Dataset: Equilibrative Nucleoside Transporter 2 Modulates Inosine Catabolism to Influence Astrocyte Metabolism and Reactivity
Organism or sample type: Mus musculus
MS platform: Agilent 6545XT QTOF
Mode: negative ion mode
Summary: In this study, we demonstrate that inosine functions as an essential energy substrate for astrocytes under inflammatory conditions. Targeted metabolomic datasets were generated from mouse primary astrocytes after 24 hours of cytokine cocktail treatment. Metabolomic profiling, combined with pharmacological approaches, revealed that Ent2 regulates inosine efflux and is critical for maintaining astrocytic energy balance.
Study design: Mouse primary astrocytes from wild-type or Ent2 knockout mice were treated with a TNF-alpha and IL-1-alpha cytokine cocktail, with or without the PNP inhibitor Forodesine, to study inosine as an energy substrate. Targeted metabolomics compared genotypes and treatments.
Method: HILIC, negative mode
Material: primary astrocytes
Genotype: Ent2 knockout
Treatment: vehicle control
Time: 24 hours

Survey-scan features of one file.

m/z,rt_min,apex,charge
234.0,7.10,4.2e2,-
77.0,7.20,1.3e3,-
234.0,7.28,4.2e2,-
194.9,7.31,6.2e2,-
234.0,7.32,4.2e2,-
79.0,7.35,2.0e3,-
234.0,7.37,3.9e2,-
175.0,7.39,5.9e2,-
234.0,7.42,4.2e2,-
156.9,7.44,4.7e2,-
116.9,7.44,3.9e2,-
292.9,7.47,3.7e2,-
232.9,7.51,1.4e3,-
234.0,7.52,5.2e2,-
265.1,7.56,4.5e2,-
167.0,7.59,4.0e2,-
1239.6,7.60,4.6e2,-
1239.9,7.61,5.1e2,-
1240.1,7.61,4.8e2,-
991.5,7.61,3.9e2,-
62.0,7.65,4.8e2,-
79.0,7.69,1.6e3,-
234.0,7.70,4.3e2,-
234.0,7.81,4.3e2,-
111.0,7.85,5.9e2,-
85.0,7.90,5.2e2,-
79.0,7.98,1.5e3,-
191.0,8.06,1.1e3,-
66.0,8.21,3.7e2,-
179.0,8.22,5.3e2,-
176.9,8.32,5.0e2,-
79.0,8.36,1.3e3,-
121.0,8.42,2.7e3,-
417.1,8.44,4.0e2,-
83.0,8.56,3.9e2,-
194.9,8.59,7.7e2,-
234.9,8.63,3.7e2,-
79.0,8.69,1.2e3,-
435.1,8.70,1.2e3,-
197.0,8.71,2.0e3,-
175.0,8.72,7.6e2,-
116.9,8.72,3.7e2,-
154.9,8.85,8.3e3,-
683.3,8.88,1.3e3,-
119.0,8.90,3.1e3,-
136.9,8.90,2.4e3,-
173.0,8.92,1.0e4,-
684.3,8.92,3.7e2,-
79.0,8.94,9.9e2,-
197.0,8.95,2.2e3,-
155.9,8.95,7.8e2,-
167.0,8.96,4.6e2,-
62.0,8.97,4.7e2,-
77.0,9.00,1.0e4,-
174.0,9.00,9.8e2,-
66.0,9.10,3.8e2,-
83.0,9.15,3.9e2,-
66.0,9.19,3.8e2,-
79.0,9.20,1.1e3,-
79.0,9.33,1.0e3,-
97.0,9.39,4.4e2,-
233.9,9.40,4.7e2,-
156.9,9.42,5.9e2,-
79.0,9.46,9.7e2,-
85.0,9.47,4.2e2,-
120.0,9.55,4.2e2,-
257.0,9.58,6.5e2,-
79.0,9.61,1.2e3,-
62.0,9.66,3.9e2,-
66.0,9.70,4.1e2,-
79.0,9.74,1.0e3,-
232.9,9.88,2.4e3,-
120.0,9.89,5.0e2,-
120.0,9.93,3.7e2,-
463.1,9.95,4.1e2,-
66.0,9.95,3.6e2,-
477.7,10.01,4.4e2,-
469.1,10.04,3.9e2,-
489.4,10.05,3.7e2,-
79.0,10.12,9.9e2,-
197.0,10.16,1.6e3,-
120.0,10.18,4.0e2,-
79.0,10.24,8.7e2,-
120.0,10.25,4.2e2,-
79.0,10.28,8.1e2,-
478.1,10.29,3.7e2,-
79.0,10.35,6.6e2,-
463.1,10.39,4.0e2,-
111.0,10.39,3.6e2,-
234.9,10.41,4.4e2,-
95.0,10.42,2.0e3,-
79.0,10.43,8.9e2,-
468.7,10.45,4.0e2,-
120.0,10.49,4.2e2,-
197.0,10.50,1.7e3,-
79.0,10.51,7.2e2,-
463.1,10.52,4.3e2,-
208.0,10.54,3.9e2,-
265.1,10.54,1.0e3,-
120.0,10.59,4.0e2,-
120.0,10.71,3.7e2,-
79.0,10.74,7.2e2,-
396.9,10.74,4.0e2,-
120.0,10.74,3.7e2,-
66.0,10.77,3.9e2,-
79.0,10.78,7.3e2,-
463.0,10.78,4.0e2,-
467.1,10.79,4.2e2,-
544.4,10.80,3.8e2,-
463.0,10.84,3.9e2,-
121.0,10.85,2.2e3,-
467.0,10.88,4.4e2,-
120.0,10.88,3.8e2,-
550.4,10.90,4.7e2,-
456.0,10.90,3.8e2,-
281.1,10.97,3.7e2,-
120.0,10.98,4.1e2,-
463.1,11.01,5.2e2,-
85.0,11.04,4.1e2,-
79.0,11.06,7.4e2,-
233.0,11.06,4.6e2,-
197.0,11.07,1.7e3,-
120.0,11.08,4.4e2,-
78.0,11.17,8.3e2,-
463.1,11.21,5.0e2,-
97.0,11.23,3.8e2,-
79.0,11.24,8.0e2,-
66.0,11.28,4.9e2,-
234.9,11.29,3.8e2,-
292.9,11.34,8.8e2,-
281.1,11.34,4.5e2,-
608.1,11.34,4.5e2,-
120.0,11.35,6.3e2,-
335.9,11.36,5.0e2,-
97.0,11.36,4.1e2,-
463.0,11.37,6.8e2,-
381.7,11.37,3.9e2,-
396.9,11.38,6.8e2,-
62.0,11.38,4.0e2,-
312.0,11.38,3.9e2,-
336.9,11.39,1.9e3,1
466.9,11.39,5.5e2,-
462.7,11.39,4.2e2,-
237.6,11.39,3.9e2,-
544.1,11.40,3.9e2,-
79.0,11.42,8.3e2,-
467.0,11.42,5.9e2,-
455.9,11.42,5.0e2,-
301.0,11.42,4.9e2,-
489.1,11.43,5.5e2,-
360.9,11.43,4.4e2,-
258.9,11.43,6.8e2,-
617.4,11.45,3.9e2,-
312.1,11.45,3.9e2,-
404.1,11.45,3.7e2,-
272.1,11.46,4.9e2,-
381.7,11.46,4.2e2,-
463.0,11.47,6.1e2,-
208.0,11.48,5.9e2,-
396.9,11.48,5.6e2,-
426.6,11.48,3.9e2,-
78.9,11.50,4.9e2,-
344.0,11.50,4.3e2,-
147.0,11.51,1.1e3,-
467.1,11.51,7.0e2,-
260.1,11.51,6.6e2,-
120.0,11.51,6.3e2,-
467.0,11.51,5.7e2,-
462.6,11.51,4.3e2,-
435.1,11.52,3.0e3,1
259.6,11.52,1.7e3,-
550.4,11.52,4.9e2,-
471.3,11.53,3.8e2,-
460.1,11.53,3.7e2,-
251.0,11.53,5.3e2,-
347.1,11.53,3.8e2,-
426.1,11.54,6.9e2,-
451.7,11.54,3.8e2,-
478.4,11.55,3.7e2,-
463.0,11.56,5.9e2,-
434.1,11.57,4.6e2,-
372.1,11.57,4.2e2,-
475.1,11.57,4.0e2,-
303.5,11.58,7.7e2,-
490.1,11.58,3.9e2,-
623.1,11.58,4.6e2,-
484.4,11.58,3.8e2,-
463.0,11.59,5.9e2,-
312.0,11.59,3.7e2,-
483.7,11.60,1.1e3,-
189.0,11.60,7.6e2,-
617.1,11.60,5.2e2,-
396.1,11.60,3.7e2,-
234.0,11.61,6.6e2,-
545.1,11.61,4.7e2,-
445.1,11.61,4.1e2,-
416.1,11.62,6.0e2,-
483.1,11.62,4.0e2,-
382.1,11.62,3.8e2,-
456.1,11.63,5.8e2,-
79.0,11.63,4.9e2,-
471.3,11.63,4.1e2,-
550.8,11.63,3.7e2,-
463.0,11.64,5.4e2,-
544.4,11.64,5.2e2,-
544.8,11.65,5.1e2,-
463.4,11.65,4.0e2,-
164.0,11.66,1.8e3,-
417.1,11.66,6.6e2,-
468.7,11.66,5.3e2,-
281.5,11.66,4.8e2,-
469.4,11.66,4.2e2,-
252.0,11.67,1.0e3,-
373.1,11.67,4.2e2,-
451.7,11.68,3.9e2,-
622.8,11.68,3.6e2,-
489.7,11.68,5.3e2,-
163.1,11.68,4.3e2,-
489.4,11.70,6.5e2,-
469.1,11.70,6.4e2,-
484.4,11.70,3.7e2,-
347.1,11.71,4.1e2,-
234.0,11.72,8.0e2,-
120.0,11.73,5.2e2,-
467.0,11.75,6.4e2,-
483.4,11.76,9.8e2,-
467.5,11.77,4.1e2,-
478.1,11.78,6.7e2,-
463.1,11.80,6.4e2,-
477.4,11.82,4.9e2,-
434.1,11.83,4.1e2,-
445.1,11.83,4.0e2,-
484.1,11.83,7.5e2,-
467.3,11.85,5.5e2,-
456.1,11.86,5.4e2,-
463.4,11.86,3.7e2,-
120.0,11.88,5.8e2,-
146.0,11.88,1.2e4,-
272.1,11.88,4.1e2,-
550.1,11.89,4.8e2,-
62.0,11.89,3.7e2,-
490.1,11.90,4.1e2,-
344.0,11.93,4.1e2,-
463.0,11.94,6.1e2,-
463.0,11.98,6.8e2,-
312.1,12.02,3.8e2,-
477.7,12.08,9.0e2,-
451.6,12.08,4.1e2,-
260.1,12.11,3.7e2,-
463.1,12.13,5.2e2,-
467.1,12.15,5.2e2,-
80.9,12.17,4.0e2,-
478.4,12.18,3.7e2,-
463.1,12.23,6.2e2,-
98.9,12.26,2.2e4,-
85.0,12.27,5.5e2,-
100.9,12.30,5.8e3,-
83.0,12.33,1.2e3,-
463.0,12.40,4.6e2,-
467.1,12.47,4.9e2,-
78.9,12.49,3.9e2,-
66.0,12.51,1.3e3,-
463.1,12.52,5.7e2,-
99.0,12.61,3.9e2,-
463.1,12.62,3.9e2,-
80.9,12.63,3.7e2,-
190.0,12.69,5.4e3,-
80.9,12.74,3.8e2,-
463.1,12.81,4.0e2,-
234.0,12.92,1.7e3,-
147.0,13.31,7.5e2,-
99.0,13.41,4.3e2,-
147.0,13.53,6.0e2,-
73.0,13.80,4.5e2,-
157.0,14.83,4.4e2,-
234.0,15.27,3.8e2,-
121.0,15.39,4.4e2,-
117.0,15.84,3.7e2,-
99.0,15.87,3.7e2,-
